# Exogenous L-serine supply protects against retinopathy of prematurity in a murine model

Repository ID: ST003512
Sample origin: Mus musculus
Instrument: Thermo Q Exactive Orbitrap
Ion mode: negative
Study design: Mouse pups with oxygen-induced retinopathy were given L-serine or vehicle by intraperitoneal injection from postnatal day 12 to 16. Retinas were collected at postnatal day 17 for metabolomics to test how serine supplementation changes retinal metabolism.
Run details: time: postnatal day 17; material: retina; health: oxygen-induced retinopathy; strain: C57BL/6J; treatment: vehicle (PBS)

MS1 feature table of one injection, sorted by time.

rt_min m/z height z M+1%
16.41 178.9824 2.4e4 - -
16.41 208.9333 1.9e4 - -
16.41 235.9524 1.7e4 - -
16.43 221.0294 2.3e4 - -
16.43 162.9587 2.0e4 - -
16.43 156.9536 1.7e4 - -
16.45 155.9455 8.6e4 1 12
16.45 145.0506 3.4e4 - -
16.45 234.9202 3.1e4 - -
16.45 136.0502 2.3e4 - -
16.45 188.9643 1.5e4 - -
16.45 175.0613 1.2e4 - -
16.45 136.9350 1.2e4 - -
16.45 210.9125 1.2e4 - -
16.47 194.9385 8.8e4 - -
16.47 188.9380 1.5e4 - -
16.47 256.8946 1.5e4 - -
16.47 122.9662 1.4e4 - -
16.47 311.9005 1.3e4 - -
16.50 94.9626 2.8e4 - -
16.50 172.9158 1.6e4 - -
16.52 120.0189 2.8e4 - -
16.57 320.0612 6.8e4 1 11
16.57 312.8899 6.7e4 - -
16.57 330.9006 4.0e4 - -
16.57 302.0507 3.9e4 - -
16.57 240.0501 1.1e4 - -
16.59 88.9868 1.7e4 - -
16.59 253.9226 1.5e4 - -
16.62 98.9546 2.4e4 - -
16.62 139.0057 2.1e4 - -
16.64 326.1865 9.3e4 - -
16.64 111.0074 8.5e4 - -
16.64 340.2022 6.7e4 1 12
16.64 257.8640 5.5e4 - -
16.64 196.8935 4.6e4 - -
16.64 522.7532 3.8e4 - -
16.64 137.9392 2.4e4 - -
16.64 94.9963 1.9e4 - -
16.64 290.8413 1.2e4 - -
16.66 174.9362 9.5e4 - -
16.66 276.8465 6.7e4 - -
16.66 268.8550 6.3e4 - -
16.66 274.8712 4.3e4 - -
16.66 271.8635 3.8e4 - -
16.66 165.0391 3.8e4 - -
16.66 318.8649 3.0e4 - -
16.66 338.8158 3.0e4 - -
16.66 420.8416 2.7e4 - -
16.66 472.8223 2.6e4 - -
16.66 426.9410 2.5e4 - -
16.66 209.0291 2.5e4 - -
16.66 380.8315 2.2e4 - -
16.66 294.9924 2.1e4 - -
16.66 203.8677 1.5e4 - -
16.66 357.0244 1.4e4 - -
16.66 321.8132 1.4e4 - -
16.66 205.8658 1.2e4 - -
16.66 294.8482 1.2e4 - -
16.68 500.7717 7.4e4 - -
16.68 135.9437 6.4e4 - -
16.68 192.0217 5.9e4 - -
16.68 317.8674 3.6e4 - -
16.68 279.8460 3.5e4 1 21
16.68 318.8721 1.9e4 - -
16.68 133.0506 1.8e4 - -
16.68 146.9197 1.6e4 - -
16.68 299.8569 1.4e4 - -
16.68 262.8767 1.3e4 - -
16.68 342.8643 1.3e4 - -
16.68 516.7456 1.2e4 - -
16.68 338.8498 1.1e4 - -
16.71 238.8247 8.4e4 - -
16.71 122.0346 2.0e4 - -
16.71 130.0397 1.9e4 - -
16.71 105.0445 1.7e4 - -
16.71 118.0397 1.6e4 - -
16.71 341.1946 1.6e4 - -
16.71 90.0085 1.5e4 - -
16.71 195.9123 1.4e4 - -
16.71 123.0550 1.4e4 - -
16.71 352.8484 1.3e4 - -
16.73 252.9136 3.3e4 - -
16.73 327.1790 2.3e4 - -
16.73 544.7357 2.2e4 - -
16.73 178.8830 1.6e4 - -
16.73 396.8342 1.5e4 - -
16.73 149.0455 1.2e4 - -
16.73 279.8505 1.2e4 - -
16.75 282.8545 1.0e5 - -
16.75 238.8222 6.7e4 - -
16.75 131.0349 3.4e4 - -
16.75 276.8377 3.2e4 - -
16.75 358.8498 3.1e4 - -
16.75 177.9018 2.5e4 - -
16.75 120.0553 2.0e4 - -
16.75 147.0662 1.3e4 - -
16.75 193.0227 1.3e4 - -
16.77 238.9566 6.5e4 - -
16.77 132.0553 4.0e4 - -
